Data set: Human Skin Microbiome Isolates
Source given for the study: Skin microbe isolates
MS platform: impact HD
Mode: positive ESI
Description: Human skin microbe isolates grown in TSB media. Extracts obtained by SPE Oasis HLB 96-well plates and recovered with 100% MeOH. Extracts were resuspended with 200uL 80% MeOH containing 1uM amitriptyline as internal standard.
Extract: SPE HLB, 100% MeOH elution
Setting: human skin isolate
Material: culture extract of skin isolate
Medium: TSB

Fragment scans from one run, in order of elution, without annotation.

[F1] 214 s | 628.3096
mz 70.0264 abund 15,
mz 116.0392 abund 19,
mz 183.1267 abund 70,
mz 184.1294 abund 11,
mz 187.0867 abund 9,
mz 211.1237 abund 63,
mz 212.1261 abund 9,
mz 229.1357 abund 48,
mz 231.1049 abund 10,
mz 244.1101 abund 7,
mz 275.0992 abund 100,
mz 276.1019 abund 17,
mz 303.0962 abund 55,
mz 304.0979 abund 10,
mz 326.1948 abund 23,
mz 360.1795 abund 7,
mz 400.1552 abund 26,
mz 401.1572 abund 8

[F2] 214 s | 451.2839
mz 72.0422 abund 27,
mz 124.0096 abund 14,
mz 170.0208 abund 28,
mz 187.0490 abund 32,
mz 191.1248 abund 16,
mz 201.1025 abund 15,
mz 204.0768 abund 32,
mz 216.0778 abund 20,
mz 256.2223 abund 100,
mz 257.2251 abund 16,
mz 297.2518 abund 18,
mz 305.1314 abund 12,
mz 355.2612 abund 26,
mz 355.2954 abund 14,
mz 381.2780 abund 86,
mz 382.2777 abund 26,
mz 399.2888 abund 42,
mz 426.3372 abund 16

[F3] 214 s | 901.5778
mz 244.1123 abund 1,
mz 256.2228 abund 2,
mz 326.1964 abund 1,
mz 360.1820 abund 1,
mz 364.2501 abund 2,
mz 382.2621 abund 1,
mz 463.3239 abund 2,
mz 503.2802 abund 1,
mz 830.5419 abund 1,
mz 831.5390 abund 1,
mz 857.5514 abund 1,
mz 883.5665 abund 1,
mz 884.5578 abund 1,
mz 901.5771 abund 100

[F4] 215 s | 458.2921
mz 72.0422 abund 25,
mz 119.0512 abund 15,
mz 191.1249 abund 16,
mz 200.0822 abund 68,
mz 201.0662 abund 59,
mz 218.0947 abund 28,
mz 230.0947 abund 33,
mz 239.1946 abund 14,
mz 241.0649 abund 41,
mz 256.2224 abund 100,
mz 257.2254 abund 19,
mz 355.2617 abund 26,
mz 364.2519 abund 16,
mz 381.2776 abund 76,
mz 382.2748 abund 25,
mz 399.2884 abund 37,
mz 426.3380 abund 18,
mz 426.7560 abund 21

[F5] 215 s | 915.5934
mz 229.1367 abund 1,
mz 230.0944 abund 1,
mz 244.1115 abund 1,
mz 256.2216 abund 2,
mz 319.1517 abund 1,
mz 326.1973 abund 1,
mz 364.2513 abund 1,
mz 382.2607 abund 1,
mz 383.2227 abund 1,
mz 463.3236 abund 2,
mz 517.2966 abund 1,
mz 844.5547 abund 1,
mz 871.5660 abund 1,
mz 897.5817 abund 1,
mz 915.5928 abund 100

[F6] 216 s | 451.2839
mz 72.0425 abund 30,
mz 145.0339 abund 12,
mz 170.0205 abund 25,
mz 171.1247 abund 12,
mz 187.0494 abund 28,
mz 191.1249 abund 13,
mz 201.1024 abund 12,
mz 204.0768 abund 21,
mz 216.0786 abund 16,
mz 256.2221 abund 100,
mz 257.2256 abund 15,
mz 297.2526 abund 13,
mz 355.2610 abund 25,
mz 355.2958 abund 12,
mz 381.2777 abund 75,
mz 382.2751 abund 22,
mz 399.2885 abund 37,
mz 426.3366 abund 16

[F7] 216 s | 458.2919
mz 72.0421 abund 26,
mz 101.0377 abund 15,
mz 119.0510 abund 22,
mz 191.1248 abund 17,
mz 200.0817 abund 65,
mz 201.0662 abund 63,
mz 218.0945 abund 27,
mz 230.0951 abund 35,
mz 241.0643 abund 35,
mz 256.2225 abund 100,
mz 257.2269 abund 17,
mz 355.2608 abund 26,
mz 364.2511 abund 14,
mz 381.2769 abund 80,
mz 382.2749 abund 26,
mz 399.2885 abund 38,
mz 426.3381 abund 16,
mz 426.7547 abund 15

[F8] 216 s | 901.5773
mz 195.0896 abund 1,
mz 229.1373 abund 3,
mz 230.0964 abund 1,
mz 244.1105 abund 2,
mz 256.2224 abund 2,
mz 305.1334 abund 1,
mz 326.1955 abund 5,
mz 327.1946 abund 1,
mz 360.1823 abund 1,
mz 361.1851 abund 1,
mz 364.2513 abund 1,
mz 382.2613 abund 2,
mz 463.3252 abund 2,
mz 503.2800 abund 1,
mz 830.5438 abund 2,
mz 883.5695 abund 1,
mz 899.5003 abund 1,
mz 901.5770 abund 100

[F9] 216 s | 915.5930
mz 217.1151 abund 2,
mz 229.1364 abund 8,
mz 230.0960 abund 2,
mz 244.1119 abund 3,
mz 245.1068 abund 2,
mz 286.1604 abund 2,
mz 289.1414 abund 3,
mz 326.1960 abund 2,
mz 360.1816 abund 2,
mz 383.2206 abund 12,
mz 384.2233 abund 2,
mz 386.2015 abund 2,
mz 399.1979 abund 2,
mz 463.3229 abund 2,
mz 627.3447 abund 3,
mz 628.3535 abund 2,
mz 844.5540 abund 2,
mz 915.5928 abund 100

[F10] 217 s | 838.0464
mz 86.0611 abund 95,
mz 167.0569 abund 28,
mz 211.1234 abund 24,
mz 229.1361 abund 60,
mz 230.0944 abund 36,
mz 240.1166 abund 25,
mz 244.1140 abund 29,
mz 245.0957 abund 100,
mz 246.1047 abund 27,
mz 274.1065 abund 58,
mz 298.1088 abund 57,
mz 343.1311 abund 31,
mz 360.1825 abund 56,
mz 387.1975 abund 29,
mz 411.1985 abund 29,
mz 456.2212 abund 26,
mz 583.3224 abund 25,
mz 834.3668 abund 44

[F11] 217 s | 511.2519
mz 70.0256 abund 3,
mz 130.0361 abund 14,
mz 227.0996 abund 100,
mz 228.1026 abund 17,
mz 229.1361 abund 7,
mz 255.0965 abund 83,
mz 256.0999 abund 15,
mz 283.0933 abund 18,
mz 284.0973 abund 4

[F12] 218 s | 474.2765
mz 72.0420 abund 7,
mz 86.0607 abund 9,
mz 101.0378 abund 5,
mz 136.0475 abund 57,
mz 137.0502 abund 6,
mz 158.0671 abund 6,
mz 191.1248 abund 8,
mz 197.1063 abund 10,
mz 227.1669 abund 7,
mz 235.1264 abund 9,
mz 254.2420 abund 7,
mz 256.2221 abund 100,
mz 257.2247 abund 14,
mz 363.2668 abund 11,
mz 381.2770 abund 56,
mz 382.2775 abund 13,
mz 452.3555 abund 12,
mz 470.3639 abund 8

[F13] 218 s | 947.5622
mz 229.1362 abund 2,
mz 244.1090 abund 1,
mz 255.0954 abund 3,
mz 256.2227 abund 28,
mz 257.2256 abund 4,
mz 283.0916 abund 2,
mz 326.1963 abund 1,
mz 360.1827 abund 2,
mz 380.1471 abund 1,
mz 551.2451 abund 1,
mz 555.3110 abund 1,
mz 692.3295 abund 2,
mz 693.3309 abund 1,
mz 929.5515 abund 4,
mz 930.5485 abund 3,
mz 945.5174 abund 2,
mz 947.5621 abund 100

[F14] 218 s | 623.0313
mz 229.1364 abund 6,
mz 269.9209 abund 5,
mz 287.9330 abund 5,
mz 289.9284 abund 6,
mz 331.9431 abund 12,
mz 351.9492 abund 8,
mz 353.9457 abund 4,
mz 393.9639 abund 21,
mz 413.9688 abund 15,
mz 415.9657 abund 13,
mz 455.9814 abund 19,
mz 457.9791 abund 6,
mz 475.9881 abund 21,
mz 477.9848 abund 39,
mz 540.0040 abund 97,
mz 541.0074 abund 10,
mz 558.0147 abund 30,
mz 623.0320 abund 100

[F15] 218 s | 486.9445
mz 86.0607 abund 100,
mz 101.0377 abund 85,
mz 123.0869 abund 26,
mz 158.0668 abund 41,
mz 159.0663 abund 62,
mz 170.1297 abund 35,
mz 188.0806 abund 27,
mz 198.1278 abund 70,
mz 203.1186 abund 29,
mz 214.1351 abund 28,
mz 215.1189 abund 32,
mz 243.1168 abund 61,
mz 256.2223 abund 55,
mz 298.1986 abund 31,
mz 343.1882 abund 44,
mz 425.2333 abund 29,
mz 442.2587 abund 48,
mz 485.2682 abund 47

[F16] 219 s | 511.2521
mz 130.0363 abund 13,
mz 227.0992 abund 100,
mz 228.1027 abund 17,
mz 229.1366 abund 7,
mz 255.0964 abund 86,
mz 256.0995 abund 18,
mz 283.0936 abund 19,
mz 284.0949 abund 3

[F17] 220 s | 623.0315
mz 229.1366 abund 8,
mz 289.9293 abund 6,
mz 329.9462 abund 5,
mz 331.9417 abund 11,
mz 351.9504 abund 8,
mz 353.9447 abund 6,
mz 393.9629 abund 22,
mz 395.9570 abund 5,
mz 413.9701 abund 14,
mz 415.9647 abund 14,
mz 455.9823 abund 19,
mz 457.9778 abund 5,
mz 475.9892 abund 22,
mz 477.9847 abund 37,
mz 540.0036 abund 100,
mz 541.0063 abund 11,
mz 558.0146 abund 33,
mz 623.0314 abund 100

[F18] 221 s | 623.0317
mz 229.1363 abund 7,
mz 287.9338 abund 5,
mz 289.9304 abund 6,
mz 331.9428 abund 11,
mz 351.9499 abund 8,
mz 393.9631 abund 20,
mz 395.9595 abund 5,
mz 413.9702 abund 13,
mz 415.9665 abund 13,
mz 455.9804 abund 18,
mz 457.9767 abund 7,
mz 475.9890 abund 21,
mz 477.9846 abund 38,
mz 478.9841 abund 4,
mz 540.0037 abund 100,
mz 541.0063 abund 9,
mz 558.0142 abund 32,
mz 623.0318 abund 94

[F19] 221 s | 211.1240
mz 70.0260 abund 31,
mz 86.0612 abund 29,
mz 98.0264 abund 39,
mz 109.0560 abund 6,
mz 114.0591 abund 24,
mz 138.0995 abund 45,
mz 140.0210 abund 18,
mz 153.0430 abund 8,
mz 153.0761 abund 8,
mz 154.0477 abund 100,
mz 155.0588 abund 9,
mz 155.1282 abund 15,
mz 167.0353 abund 26,
mz 168.0394 abund 7,
mz 183.1265 abund 27,
mz 185.0528 abund 7,
mz 194.0960 abund 8,
mz 211.1238 abund 58

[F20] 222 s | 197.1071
mz 70.0258 abund 45,
mz 72.0437 abund 11,
mz 98.0265 abund 31,
mz 100.0405 abund 16,
mz 111.9980 abund 6,
mz 124.0822 abund 44,
mz 126.0443 abund 6,
mz 132.9310 abund 13,
mz 137.0432 abund 6,
mz 141.1115 abund 9,
mz 151.0601 abund 17,
mz 153.0408 abund 22,
mz 154.0476 abund 100,
mz 155.0516 abund 6,
mz 166.0890 abund 11,
mz 169.1090 abund 24,
mz 180.0771 abund 6,
mz 197.1070 abund 33

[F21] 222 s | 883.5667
mz 225.1046 abund 1,
mz 256.2224 abund 24,
mz 257.2257 abund 4,
mz 364.2513 abund 1,
mz 463.3254 abund 1,
mz 503.2787 abund 1,
mz 628.3311 abund 2,
mz 865.5544 abund 5,
mz 866.5545 abund 2,
mz 867.5577 abund 1,
mz 883.5661 abund 100

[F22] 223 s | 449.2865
mz 72.0420 abund 4,
mz 171.1253 abund 6,
mz 191.1248 abund 5,
mz 197.1075 abund 6,
mz 199.1229 abund 3,
mz 200.0816 abund 11,
mz 201.0662 abund 6,
mz 227.1664 abund 4,
mz 230.0955 abund 4,
mz 241.0644 abund 4,
mz 254.2428 abund 7,
mz 256.2223 abund 100,
mz 257.2255 abund 15,
mz 363.2668 abund 6,
mz 381.2777 abund 41,
mz 382.2801 abund 11,
mz 409.2388 abund 4,
mz 417.7501 abund 7

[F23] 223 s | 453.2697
mz 256.2222 abund 100,
mz 257.2254 abund 21,
mz 360.7270 abund 3,
mz 373.2419 abund 3,
mz 381.2768 abund 5,
mz 408.7438 abund 4,
mz 409.2399 abund 6,
mz 417.7493 abund 13,
mz 418.2513 abund 8,
mz 444.2643 abund 5,
mz 444.7644 abund 4,
mz 453.2696 abund 63

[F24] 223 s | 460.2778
mz 256.2220 abund 100,
mz 257.2251 abund 19,
mz 360.7254 abund 4,
mz 381.2789 abund 3,
mz 402.7480 abund 4,
mz 415.7521 abund 5,
mz 416.2524 abund 4,
mz 424.7568 abund 19,
mz 425.2589 abund 10,
mz 451.2714 abund 6,
mz 451.7716 abund 4,
mz 460.2770 abund 79

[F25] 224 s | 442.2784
mz 72.0422 abund 11,
mz 155.0921 abund 5,
mz 171.1251 abund 10,
mz 177.1258 abund 5,
mz 187.0490 abund 6,
mz 191.1245 abund 8,
mz 197.1074 abund 11,
mz 199.1227 abund 5,
mz 204.0770 abund 5,
mz 216.0781 abund 5,
mz 227.1660 abund 6,
mz 254.2426 abund 10,
mz 256.2222 abund 100,
mz 257.2256 abund 19,
mz 280.2240 abund 6,
mz 363.2664 abund 12,
mz 381.2774 abund 60,
mz 382.2808 abund 16

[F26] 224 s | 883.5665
mz 225.1058 abund 1,
mz 256.2221 abund 28,
mz 257.2247 abund 4,
mz 305.1314 abund 1,
mz 463.3234 abund 1,
mz 503.2787 abund 1,
mz 628.3314 abund 3,
mz 865.5559 abund 5,
mz 866.5548 abund 3,
mz 867.5577 abund 1,
mz 883.5659 abund 100

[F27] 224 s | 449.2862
mz 72.0421 abund 5,
mz 171.1250 abund 5,
mz 191.1255 abund 4,
mz 197.1079 abund 5,
mz 199.1228 abund 4,
mz 200.0827 abund 8,
mz 201.0671 abund 6,
mz 227.1675 abund 5,
mz 230.0958 abund 4,
mz 241.0642 abund 4,
mz 254.2431 abund 7,
mz 256.2221 abund 100,
mz 257.2255 abund 13,
mz 363.2652 abund 5,
mz 381.2781 abund 36,
mz 382.2804 abund 8,
mz 409.2388 abund 3,
mz 417.7498 abund 6

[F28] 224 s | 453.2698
mz 256.2223 abund 100,
mz 257.2257 abund 20,
mz 258.2265 abund 3,
mz 360.7242 abund 4,
mz 373.2421 abund 3,
mz 381.2778 abund 5,
mz 408.7438 abund 5,
mz 409.2384 abund 7,
mz 409.7375 abund 3,
mz 417.7503 abund 13,
mz 418.2496 abund 9,
mz 444.2643 abund 6,
mz 444.7656 abund 4,
mz 453.2690 abund 59

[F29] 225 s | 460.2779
mz 256.2221 abund 100,
mz 257.2252 abund 18,
mz 280.1321 abund 5,
mz 360.7290 abund 6,
mz 367.2102 abund 3,
mz 415.7526 abund 4,
mz 424.7591 abund 12,
mz 425.2575 abund 11,
mz 451.2737 abund 5,
mz 451.7749 abund 4,
mz 460.2770 abund 73

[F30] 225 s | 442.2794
mz 72.0423 abund 14,
mz 116.0392 abund 15,
mz 171.1260 abund 12,
mz 177.1261 abund 8,
mz 186.1273 abund 8,
mz 191.1249 abund 10,
mz 197.1072 abund 12,
mz 199.1224 abund 7,
mz 200.1437 abund 26,
mz 227.1659 abund 9,
mz 228.1405 abund 11,
mz 254.2431 abund 10,
mz 256.2220 abund 100,
mz 257.2261 abund 17,
mz 280.2258 abund 8,
mz 363.2660 abund 16,
mz 381.2785 abund 60,
mz 382.2817 abund 16

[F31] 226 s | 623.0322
mz 287.9333 abund 4,
mz 289.9302 abund 6,
mz 290.9152 abund 4,
mz 331.9413 abund 11,
mz 351.9496 abund 8,
mz 353.9465 abund 5,
mz 393.9638 abund 21,
mz 395.9594 abund 4,
mz 413.9699 abund 14,
mz 415.9652 abund 13,
mz 455.9816 abund 18,
mz 457.9765 abund 6,
mz 475.9886 abund 20,
mz 477.9851 abund 37,
mz 540.0040 abund 100,
mz 541.0080 abund 11,
mz 558.0150 abund 33,
mz 623.0314 abund 95

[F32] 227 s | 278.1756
mz 91.0193 abund 44,
mz 105.0373 abund 52,
mz 115.0229 abund 13,
mz 117.0389 abund 62,
mz 129.0407 abund 22,
mz 155.0594 abund 41,
mz 178.0543 abund 28,
mz 179.0618 abund 35,
mz 191.0635 abund 100,
mz 192.0691 abund 22,
mz 193.0785 abund 15,
mz 203.0648 abund 28,
mz 204.0721 abund 31,
mz 205.0803 abund 57,
mz 217.0815 abund 11,
mz 218.0894 abund 68,
mz 233.1141 abund 86,
mz 278.1754 abund 39

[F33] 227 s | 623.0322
mz 183.1263 abund 16,
mz 211.1249 abund 13,
mz 273.1202 abund 34,
mz 289.9300 abund 7,
mz 301.1160 abund 20,
mz 331.9429 abund 10,
mz 351.9499 abund 9,
mz 393.9634 abund 25,
mz 413.9695 abund 16,
mz 415.9655 abund 14,
mz 455.9825 abund 19,
mz 457.9766 abund 7,
mz 475.9885 abund 24,
mz 477.9842 abund 39,
mz 540.0040 abund 100,
mz 541.0056 abund 9,
mz 558.0139 abund 36,
mz 623.0317 abund 92

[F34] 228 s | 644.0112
mz 70.0251 abund 34,
mz 116.0407 abund 40,
mz 130.9734 abund 27,
mz 168.9910 abund 23,
mz 183.1260 abund 57,
mz 211.1228 abund 25,
mz 229.1358 abund 100,
mz 244.1115 abund 32,
mz 251.1215 abund 21,
mz 259.1266 abund 20,
mz 278.1794 abund 29,
mz 295.1080 abund 21,
mz 323.1117 abund 20,
mz 326.1998 abund 44,
mz 360.1812 abund 24,
mz 438.1668 abund 33,
mz 551.2595 abund 69,
mz 644.0068 abund 93

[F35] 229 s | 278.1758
mz 91.0193 abund 53,
mz 105.0372 abund 60,
mz 115.0232 abund 12,
mz 117.0391 abund 67,
mz 129.0407 abund 24,
mz 155.0596 abund 39,
mz 178.0546 abund 32,
mz 179.0622 abund 37,
mz 191.0635 abund 100,
mz 192.0697 abund 23,
mz 193.0788 abund 16,
mz 203.0651 abund 33,
mz 204.0723 abund 35,
mz 205.0802 abund 53,
mz 217.0812 abund 12,
mz 218.0894 abund 70,
mz 233.1142 abund 68,
mz 278.1753 abund 31

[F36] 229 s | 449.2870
mz 72.0425 abund 6,
mz 86.0606 abund 13,
mz 185.1429 abund 11,
mz 187.0493 abund 6,
mz 191.1258 abund 9,
mz 197.1073 abund 5,
mz 204.0770 abund 7,
mz 211.1246 abund 7,
mz 213.1391 abund 6,
mz 216.0775 abund 6,
mz 235.0887 abund 6,
mz 254.2419 abund 10,
mz 256.2222 abund 100,
mz 257.2263 abund 17,
mz 297.2521 abund 5,
mz 363.2661 abund 13,
mz 381.2776 abund 64,
mz 382.2807 abund 16

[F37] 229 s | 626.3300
mz 70.0259 abund 5,
mz 116.0392 abund 12,
mz 183.1266 abund 52,
mz 184.1294 abund 6,
mz 188.0231 abund 5,
mz 206.0355 abund 14,
mz 211.1240 abund 43,
mz 212.1283 abund 7,
mz 229.1354 abund 7,
mz 273.1197 abund 100,
mz 274.1224 abund 17,
mz 301.1163 abund 58,
mz 302.1196 abund 12,
mz 326.1956 abund 14,
mz 398.1744 abund 17,
mz 541.0060 abund 11,
mz 623.0316 abund 87,
mz 624.0327 abund 23

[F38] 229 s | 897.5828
mz 211.1246 abund 1,
mz 229.1384 abund 2,
mz 230.1373 abund 1,
mz 244.1122 abund 2,
mz 245.1049 abund 1,
mz 256.2224 abund 23,
mz 257.2252 abund 4,
mz 263.1238 abund 2,
mz 326.1963 abund 1,
mz 338.1973 abund 1,
mz 360.1858 abund 2,
mz 364.2455 abund 1,
mz 517.2953 abund 1,
mz 583.3354 abund 1,
mz 642.3457 abund 2,
mz 879.5654 abund 6,
mz 880.5628 abund 1,
mz 897.5812 abund 100

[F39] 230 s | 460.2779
mz 256.2223 abund 100,
mz 257.2253 abund 21,
mz 351.1761 abund 3,
mz 369.1864 abund 7,
mz 380.2516 abund 4,
mz 381.2802 abund 6,
mz 387.1963 abund 14,
mz 415.7563 abund 4,
mz 416.2482 abund 8,
mz 416.7464 abund 5,
mz 424.7575 abund 20,
mz 425.2572 abund 6,
mz 451.2686 abund 5,
mz 451.7768 abund 6,
mz 460.2782 abund 69

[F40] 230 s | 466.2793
mz 120.0503 abund 44,
mz 155.0920 abund 5,
mz 168.1191 abund 5,
mz 191.1241 abund 7,
mz 197.1068 abund 9,
mz 204.0771 abund 6,
mz 219.1308 abund 8,
mz 221.1098 abund 6,
mz 227.1670 abund 7,
mz 249.1047 abund 5,
mz 254.2419 abund 10,
mz 256.2221 abund 100,
mz 257.2260 abund 19,
mz 280.2242 abund 5,
mz 363.2664 abund 13,
mz 381.2773 abund 63,
mz 382.2806 abund 16,
mz 452.3548 abund 13

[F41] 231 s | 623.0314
mz 183.1267 abund 10,
mz 211.1244 abund 8,
mz 229.1361 abund 5,
mz 273.1192 abund 19,
mz 289.9292 abund 5,
mz 301.1164 abund 12,
mz 331.9421 abund 12,
mz 351.9506 abund 7,
mz 393.9635 abund 22,
mz 413.9688 abund 13,
mz 415.9652 abund 14,
mz 455.9806 abund 19,
mz 475.9893 abund 22,
mz 477.9849 abund 39,
mz 540.0032 abund 98,
mz 541.0054 abund 10,
mz 558.0149 abund 33,
mz 623.0315 abund 100

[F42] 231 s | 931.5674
mz 225.1020 abund 1,
mz 229.1360 abund 2,
mz 256.2221 abund 26,
mz 257.2245 abund 5,
mz 360.1820 abund 1,
mz 551.2759 abund 1,
mz 676.3330 abund 2,
mz 913.5577 abund 4,
mz 914.5491 abund 2,
mz 928.5356 abund 1,
mz 929.6101 abund 1,
mz 931.5667 abund 100

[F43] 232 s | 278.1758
mz 91.0193 abund 53,
mz 105.0371 abund 66,
mz 115.0227 abund 16,
mz 117.0390 abund 76,
mz 129.0410 abund 28,
mz 155.0597 abund 40,
mz 178.0541 abund 29,
mz 179.0620 abund 34,
mz 191.0638 abund 100,
mz 192.0695 abund 24,
mz 193.0777 abund 16,
mz 203.0652 abund 34,
mz 204.0720 abund 32,
mz 205.0802 abund 58,
mz 217.0817 abund 11,
mz 218.0894 abund 69,
mz 233.1137 abund 69,
mz 278.1747 abund 38

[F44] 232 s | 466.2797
mz 72.0422 abund 6,
mz 120.0508 abund 42,
mz 186.0659 abund 5,
mz 187.0484 abund 6,
mz 191.1241 abund 8,
mz 197.1063 abund 8,
mz 204.0785 abund 5,
mz 219.1295 abund 8,
mz 221.1085 abund 6,
mz 227.1660 abund 5,
mz 254.2448 abund 10,
mz 256.2226 abund 100,
mz 257.2261 abund 17,
mz 297.2522 abund 6,
mz 363.2672 abund 13,
mz 381.2775 abund 64,
mz 382.2808 abund 13,
mz 452.3515 abund 10

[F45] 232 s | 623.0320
mz 269.9208 abund 5,
mz 289.9294 abund 8,
mz 329.9470 abund 4,
mz 331.9428 abund 12,
mz 351.9496 abund 8,
mz 353.9456 abund 5,
mz 393.9635 abund 22,
mz 413.9697 abund 12,
mz 415.9655 abund 15,
mz 455.9815 abund 18,
mz 457.9776 abund 5,
mz 475.9892 abund 23,
mz 477.9846 abund 40,
mz 478.9860 abund 5,
mz 540.0034 abund 100,
mz 541.0052 abund 9,
mz 558.0151 abund 31,
mz 623.0318 abund 90

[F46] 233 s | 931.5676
mz 70.0263 abund 1,
mz 211.1260 abund 1,
mz 229.1368 abund 3,
mz 230.0940 abund 2,
mz 244.1140 abund 2,
mz 245.1104 abund 1,
mz 256.2222 abund 28,
mz 257.2246 abund 4,
mz 326.1869 abund 1,
mz 344.1767 abund 2,
mz 360.1805 abund 2,
mz 676.3292 abund 3,
mz 913.5579 abund 4,
mz 914.5626 abund 1,
mz 927.5261 abund 1,
mz 928.5353 abund 4,
mz 929.5398 abund 2,
mz 931.5649 abund 100

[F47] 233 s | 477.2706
mz 86.0598 abund 7,
mz 101.0364 abund 6,
mz 116.0410 abund 6,
mz 120.0496 abund 7,
mz 256.2222 abund 100,
mz 257.2267 abund 29,
mz 361.7286 abund 6,
mz 376.2314 abund 6,
mz 397.7438 abund 5,
mz 433.2421 abund 11,
mz 438.7765 abund 7,
mz 441.7512 abund 11,
mz 442.2523 abund 15,
mz 442.7500 abund 6,
mz 455.7552 abund 7,
mz 474.2931 abund 13,
mz 474.7973 abund 13,
mz 477.2688 abund 64

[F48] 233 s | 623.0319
mz 287.9332 abund 5,
mz 289.9297 abund 7,
mz 290.9125 abund 5,
mz 331.9430 abund 13,
mz 351.9501 abund 9,
mz 353.9466 abund 5,
mz 373.9557 abund 5,
mz 393.9630 abund 22,
mz 413.9709 abund 14,
mz 415.9662 abund 13,
mz 455.9825 abund 20,
mz 457.9778 abund 6,
mz 475.9901 abund 23,
mz 477.9842 abund 38,
mz 540.0035 abund 100,
mz 541.0084 abund 10,
mz 558.0151 abund 33,
mz 623.0321 abund 90

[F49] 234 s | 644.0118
mz 70.0260 abund 6,
mz 148.9861 abund 7,
mz 160.0894 abund 17,
mz 168.9924 abund 6,
mz 179.0587 abund 10,
mz 211.1248 abund 5,
mz 217.1152 abund 7,
mz 229.1371 abund 8,
mz 259.1644 abund 34,
mz 260.1690 abund 6,
mz 263.1227 abund 54,
mz 264.1270 abund 7,
mz 285.1128 abund 6,
mz 287.1633 abund 17,
mz 360.1818 abund 100,
mz 361.1846 abund 15,
mz 546.2220 abund 7,
mz 644.0117 abund 24

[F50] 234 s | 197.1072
mz 70.0250 abund 36,
mz 72.0417 abund 15,
mz 98.0260 abund 45,
mz 100.0419 abund 8,
mz 111.9944 abund 6,
mz 124.0811 abund 49,
mz 124.9903 abund 6,
mz 125.0396 abund 10,
mz 126.0491 abund 9,
mz 137.0428 abund 11,
mz 141.1120 abund 19,
mz 152.0799 abund 11,
mz 153.0399 abund 16,
mz 154.0476 abund 100,
mz 155.0520 abund 5,
mz 169.1086 abund 32,
mz 180.0781 abund 6,
mz 197.1070 abund 38

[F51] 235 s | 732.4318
mz 72.0422 abund 9,
mz 159.0664 abund 9,
mz 188.0488 abund 22,
mz 205.0765 abund 42,
mz 256.2109 abund 100,
mz 257.2145 abund 17,
mz 284.2079 abund 71,
mz 285.2112 abund 15,
mz 292.1154 abund 11,
mz 331.1292 abund 8,
mz 349.1399 abund 12,
mz 384.2768 abund 12,
mz 441.3017 abund 12,
mz 449.2088 abund 41,
mz 450.2108 abund 10,
mz 528.3366 abund 11,
mz 715.4072 abund 10,
mz 732.4309 abund 49

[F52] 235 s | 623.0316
mz 287.9325 abund 5,
mz 289.9297 abund 9,
mz 291.9259 abund 5,
mz 331.9433 abund 12,
mz 333.9380 abund 5,
mz 351.9502 abund 9,
mz 373.9547 abund 5,
mz 393.9625 abund 23,
mz 413.9703 abund 15,
mz 415.9654 abund 15,
mz 455.9813 abund 19,
mz 457.9787 abund 6,
mz 475.9901 abund 22,
mz 477.9842 abund 41,
mz 540.0039 abund 100,
mz 541.0065 abund 10,
mz 558.0148 abund 32,
mz 623.0314 abund 90

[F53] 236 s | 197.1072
mz 70.0266 abund 19,
mz 72.0425 abund 8,
mz 98.0263 abund 47,
mz 100.0423 abund 9,
mz 111.9946 abund 9,
mz 124.0821 abund 32,
mz 125.0387 abund 4,
mz 127.0566 abund 6,
mz 132.9289 abund 7,
mz 137.0438 abund 6,
mz 141.1082 abund 4,
mz 146.9944 abund 4,
mz 152.0795 abund 7,
mz 153.0392 abund 17,
mz 154.0471 abund 100,
mz 169.1095 abund 30,
mz 180.0799 abund 4,
mz 197.1077 abund 33

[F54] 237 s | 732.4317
mz 72.0421 abund 11,
mz 159.0665 abund 8,
mz 188.0485 abund 23,
mz 205.0768 abund 46,
mz 256.2113 abund 100,
mz 257.2144 abund 18,
mz 284.2081 abund 72,
mz 285.2111 abund 14,
mz 292.1158 abund 12,
mz 331.1298 abund 8,
mz 349.1413 abund 11,
mz 384.2768 abund 12,
mz 441.3014 abund 12,
mz 449.2090 abund 35,
mz 450.2115 abund 9,
mz 528.3356 abund 9,
mz 715.4070 abund 9,
mz 732.4316 abund 41

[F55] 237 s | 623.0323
mz 269.9210 abund 5,
mz 287.9348 abund 4,
mz 289.9304 abund 8,
mz 290.9133 abund 5,
mz 331.9426 abund 12,
mz 351.9506 abund 9,
mz 393.9629 abund 20,
mz 395.9592 abund 5,
mz 413.9696 abund 13,
mz 415.9655 abund 13,
mz 455.9822 abund 19,
mz 457.9788 abund 6,
mz 475.9894 abund 24,
mz 477.9846 abund 37,
mz 540.0035 abund 100,
mz 541.0057 abund 10,
mz 558.0150 abund 29,
mz 623.0316 abund 94

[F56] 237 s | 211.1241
mz 70.0263 abund 62,
mz 86.0603 abund 18,
mz 92.9850 abund 7,
mz 98.0261 abund 88,
mz 111.9944 abund 7,
mz 112.9589 abund 9,
mz 114.0608 abund 31,
mz 122.9945 abund 12,
mz 125.0410 abund 8,
mz 134.9941 abund 6,
mz 138.0995 abund 74,
mz 153.0392 abund 18,
mz 154.0479 abund 100,
mz 155.1277 abund 15,
mz 166.9986 abund 7,
mz 183.1259 abund 33,
mz 194.0943 abund 13,
mz 211.1233 abund 55

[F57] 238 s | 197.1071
mz 70.0263 abund 50,
mz 72.0419 abund 12,
mz 94.0304 abund 7,
mz 98.0261 abund 58,
mz 106.9780 abund 6,
mz 111.9945 abund 7,
mz 124.0826 abund 44,
mz 124.9898 abund 13,
mz 126.0164 abund 6,
mz 126.0470 abund 5,
mz 130.9716 abund 8,
mz 141.1111 abund 18,
mz 142.9261 abund 5,
mz 153.0406 abund 13,
mz 154.0475 abund 100,
mz 155.0511 abund 13,
mz 169.1097 abund 25,
mz 197.1062 abund 35

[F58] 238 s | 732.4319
mz 72.0426 abund 14,
mz 159.0667 abund 9,
mz 188.0480 abund 25,
mz 205.0767 abund 53,
mz 206.0800 abund 9,
mz 256.2108 abund 100,
mz 257.2144 abund 22,
mz 284.2084 abund 65,
mz 285.2116 abund 14,
mz 292.1152 abund 12,
mz 349.1429 abund 9,
mz 441.3015 abund 14,
mz 449.2087 abund 40,
mz 528.3360 abund 11,
mz 622.0297 abund 15,
mz 644.0108 abund 13,
mz 715.4117 abund 11,
mz 732.4328 abund 39

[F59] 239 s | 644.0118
mz 70.0258 abund 17,
mz 130.9745 abund 11,
mz 148.9854 abund 29,
mz 150.9807 abund 28,
mz 166.9972 abund 11,
mz 183.1294 abund 19,
mz 202.0269 abund 12,
mz 211.1251 abund 21,
mz 229.1406 abund 17,
mz 256.0756 abund 11,
mz 287.1335 abund 17,
mz 360.1863 abund 18,
mz 361.1884 abund 11,
mz 438.1614 abund 14,
mz 469.2474 abund 16,
mz 505.2531 abund 16,
mz 551.2543 abund 32,
mz 644.0109 abund 100

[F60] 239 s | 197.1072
mz 70.0262 abund 49,
mz 72.0427 abund 17,
mz 98.0264 abund 47,
mz 111.9933 abund 6,
mz 124.0817 abund 34,
mz 124.9878 abund 5,
mz 130.9715 abund 11,
mz 135.0658 abund 5,
mz 141.1122 abund 17,
mz 148.9869 abund 4,
mz 152.0719 abund 5,
mz 153.0394 abund 14,
mz 154.0475 abund 100,
mz 155.0549 abund 5,
mz 169.1088 abund 33,
mz 180.0808 abund 7,
mz 195.0898 abund 4,
mz 197.1066 abund 33

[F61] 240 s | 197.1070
mz 70.0267 abund 32,
mz 72.0417 abund 12,
mz 98.0266 abund 31,
mz 100.0424 abund 16,
mz 111.9965 abund 6,
mz 124.0821 abund 35,
mz 124.9875 abund 6,
mz 125.0400 abund 6,
mz 132.9307 abund 9,
mz 138.0248 abund 4,
mz 141.1107 abund 7,
mz 153.0405 abund 14,
mz 154.0479 abund 100,
mz 155.0020 abund 4,
mz 155.0502 abund 5,
mz 169.1086 abund 26,
mz 195.0890 abund 5,
mz 197.1078 abund 27

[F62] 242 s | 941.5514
mz 128.1136 abund 7,
mz 173.0693 abund 7,
mz 241.1796 abund 8,
mz 256.1525 abund 5,
mz 315.1828 abund 5,
mz 339.1956 abund 10,
mz 343.1946 abund 7,
mz 359.1607 abund 9,
mz 414.2198 abund 6,
mz 515.2826 abund 7,
mz 528.3192 abund 9,
mz 586.3120 abund 6,
mz 599.3566 abund 8,
mz 611.3941 abund 6,
mz 913.5627 abund 7,
mz 923.5333 abund 8,
mz 939.6287 abund 12,
mz 941.5516 abund 100

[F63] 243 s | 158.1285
mz 74.9727 abund 5,
mz 82.9437 abund 8,
mz 83.9795 abund 9,
mz 92.9851 abund 36,
mz 98.9422 abund 5,
mz 111.9962 abund 21,
mz 115.0253 abund 7,
mz 116.9554 abund 8,
mz 117.0263 abund 11,
mz 121.0024 abund 6,
mz 130.0360 abund 100,
mz 130.9725 abund 10,
mz 131.0398 abund 8,
mz 132.0528 abund 13,
mz 134.9678 abund 5,
mz 143.0463 abund 22,
mz 148.9858 abund 9,
mz 158.1292 abund 7

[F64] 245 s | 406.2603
mz 123.0250 abund 1,
mz 130.9720 abund 1,
mz 148.9857 abund 1,
mz 197.1063 abund 1,
mz 211.1224 abund 1,
mz 222.1048 abund 3,
mz 223.0307 abund 1,
mz 246.1043 abund 5,
mz 247.1097 abund 1,
mz 264.1159 abund 15,
mz 265.1194 abund 3,
mz 266.1237 abund 1,
mz 351.1323 abund 1,
mz 406.2597 abund 100

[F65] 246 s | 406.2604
mz 120.0509 abund 1,
mz 130.9728 abund 2,
mz 133.0078 abund 1,
mz 148.9856 abund 3,
mz 163.0603 abund 1,
mz 166.9521 abund 1,
mz 166.9975 abund 1,
mz 197.1066 abund 1,
mz 211.1261 abund 1,
mz 222.1030 abund 3,
mz 246.1036 abund 7,
mz 247.1075 abund 1,
mz 264.1160 abund 19,
mz 265.1169 abund 2,
mz 351.1291 abund 2,
mz 352.1367 abund 1,
mz 370.2371 abund 1,
mz 406.2600 abund 100

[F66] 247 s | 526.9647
mz 72.0427 abund 17,
mz 86.0606 abund 46,
mz 101.0357 abund 11,
mz 120.0496 abund 21,
mz 130.0373 abund 11,
mz 159.0675 abund 18,
mz 188.0799 abund 20,
mz 203.1197 abund 17,
mz 248.1200 abund 19,
mz 249.1071 abund 28,
mz 256.2102 abund 100,
mz 257.2163 abund 27,
mz 277.1028 abund 22,
mz 284.2083 abund 32,
mz 360.1489 abund 11,
mz 374.1733 abund 12,
mz 377.1729 abund 18,
mz 476.2444 abund 12

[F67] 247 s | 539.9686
mz 72.0426 abund 14,
mz 86.0612 abund 29,
mz 130.0358 abund 14,
mz 159.0659 abund 42,
mz 185.1440 abund 10,
mz 203.1193 abund 18,
mz 238.1995 abund 17,
mz 256.2106 abund 100,
mz 257.2131 abund 17,
mz 269.1081 abund 10,
mz 284.2076 abund 32,
mz 287.1392 abund 11,
mz 288.1240 abund 12,
mz 316.1170 abund 24,
mz 415.1856 abund 12,
mz 497.2536 abund 22,
mz 515.2527 abund 10,
mz 518.2316 abund 11

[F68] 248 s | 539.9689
mz 72.0434 abund 17,
mz 86.0604 abund 42,
mz 90.0197 abund 12,
mz 101.0373 abund 11,
mz 130.0368 abund 20,
mz 159.0659 abund 57,
mz 188.0803 abund 21,
mz 203.1189 abund 24,
mz 238.2017 abund 13,
mz 256.2108 abund 100,
mz 257.2129 abund 15,
mz 284.2072 abund 33,
mz 287.1361 abund 16,
mz 316.1173 abund 35,
mz 415.1927 abund 9,
mz 416.1862 abund 13,
mz 497.2524 abund 17,
mz 497.7551 abund 10

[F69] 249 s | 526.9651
mz 72.0423 abund 25,
mz 86.0608 abund 50,
mz 101.0376 abund 21,
mz 120.0487 abund 14,
mz 130.9722 abund 13,
mz 148.9866 abund 20,
mz 159.0671 abund 20,
mz 188.0800 abund 16,
mz 203.1172 abund 23,
mz 229.1355 abund 15,
mz 248.1237 abund 21,
mz 249.1067 abund 17,
mz 256.2111 abund 100,
mz 257.2134 abund 21,
mz 277.1040 abund 32,
mz 284.2068 abund 26,
mz 313.1185 abund 13,
mz 377.1742 abund 17

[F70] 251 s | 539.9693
mz 72.0422 abund 25,
mz 86.0608 abund 44,
mz 101.0372 abund 10,
mz 130.0356 abund 20,
mz 159.0662 abund 47,
mz 170.0357 abund 12,
mz 188.0815 abund 9,
mz 203.1182 abund 25,
mz 238.2008 abund 11,
mz 256.2117 abund 100,
mz 257.2136 abund 15,
mz 274.1026 abund 10,
mz 284.2084 abund 31,
mz 287.1339 abund 9,
mz 288.1180 abund 10,
mz 316.1171 abund 27,
mz 416.1877 abund 9,
mz 515.2553 abund 10

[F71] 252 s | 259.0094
mz 82.9440 abund 8,
mz 98.9411 abund 13,
mz 100.9574 abund 4,
mz 112.9586 abund 7,
mz 116.9553 abund 4,
mz 118.9711 abund 9,
mz 130.9723 abund 100,
mz 131.9763 abund 7,
mz 148.9852 abund 76,
mz 166.9530 abund 6,
mz 166.9980 abund 34,
mz 184.9650 abund 10,
mz 185.0080 abund 3,
mz 197.1077 abund 7,
mz 223.0312 abund 4

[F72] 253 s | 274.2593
mz 70.0260 abund 4,
mz 88.0404 abund 8,
mz 91.0186 abund 3,
mz 102.0577 abund 2,
mz 106.0533 abund 13,
mz 133.0352 abund 2,
mz 148.9844 abund 2,
mz 191.0618 abund 2,
mz 211.1281 abund 2,
mz 212.2178 abund 2,
mz 230.2325 abund 4,
mz 256.2466 abund 17,
mz 257.2570 abund 2,
mz 274.2591 abund 100

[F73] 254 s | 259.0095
mz 98.9414 abund 10,
mz 100.9599 abund 6,
mz 107.0154 abund 4,
mz 111.9936 abund 3,
mz 112.9591 abund 13,
mz 130.9727 abund 100,
mz 131.9756 abund 4,
mz 134.9671 abund 4,
mz 148.9855 abund 70,
mz 166.9539 abund 7,
mz 166.9972 abund 33,
mz 168.9495 abund 4,
mz 184.9663 abund 9,
mz 223.0298 abund 3

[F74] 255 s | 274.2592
mz 70.0266 abund 6,
mz 86.0257 abund 2,
mz 88.0403 abund 8,
mz 102.0592 abund 6,
mz 105.0376 abund 4,
mz 106.0533 abund 7,
mz 117.0394 abund 2,
mz 130.9727 abund 3,
mz 169.9612 abund 2,
mz 191.0610 abund 2,
mz 203.0626 abund 1,
mz 218.0891 abund 3,
mz 230.2300 abund 4,
mz 256.2470 abund 17,
mz 257.2515 abund 2,
mz 274.2593 abund 100
